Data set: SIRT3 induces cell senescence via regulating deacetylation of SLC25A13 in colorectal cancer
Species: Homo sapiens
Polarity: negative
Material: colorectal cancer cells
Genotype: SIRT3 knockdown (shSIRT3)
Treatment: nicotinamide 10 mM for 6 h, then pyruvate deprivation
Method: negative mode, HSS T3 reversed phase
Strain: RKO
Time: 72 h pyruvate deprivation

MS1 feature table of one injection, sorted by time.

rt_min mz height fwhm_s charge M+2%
9.24 107.0232 1.1e6 120 - -
9.24 148.0498 7.8e5 135 - -
9.24 140.0447 5.4e5 116 - -
9.24 127.0494 3.6e5 107 - -
9.24 138.0290 3.1e5 101 - -
9.24 133.0389 1.8e5 129 - -
9.26 182.0555 2.8e5 98 - -
9.26 383.1597 1.5e5 4 - -
9.28 343.1384 1.5e6 5 1 -
9.28 185.0803 1.0e6 13 - -
9.28 308.1145 6.6e5 5 - -
9.28 254.0659 4.7e5 5 - -
9.28 453.0409 2.5e5 4 - -
9.28 141.0903 1.9e5 10 - -
9.29 129.0538 1.4e6 10 1 -
9.29 236.0915 6.0e5 5 - -
9.29 244.0636 4.1e5 5 - -
9.29 263.1488 3.0e5 10 - -
9.29 218.0808 2.3e5 4 - -
9.29 98.0341 1.7e5 122 - -
9.31 137.0338 5.2e5 145 - -
9.31 175.0959 2.1e5 4 - -
9.31 151.0495 2.0e5 81 - -
9.31 210.0758 2.0e5 10 - -
9.31 173.0450 1.8e5 134 - -
9.33 628.2995 5.6e5 5 1 -
9.33 245.1382 5.3e5 5 - -
9.33 245.0919 3.1e5 4 - -
9.33 248.9206 2.0e5 99 - -
9.33 686.3050 1.8e5 5 - -
9.34 276.0864 4.7e5 5 - -
9.34 212.0914 4.6e5 5 - -
9.34 408.1218 3.6e5 5 - -
9.34 446.1949 3.1e5 7 - -
9.36 297.1331 3.3e5 9 - -
9.36 333.0902 2.8e5 6 - -
9.36 671.3054 2.3e5 4 - -
9.36 409.1058 2.1e5 5 - -
9.36 359.1334 2.0e5 4 - -
9.36 255.1128 1.8e5 6 - -
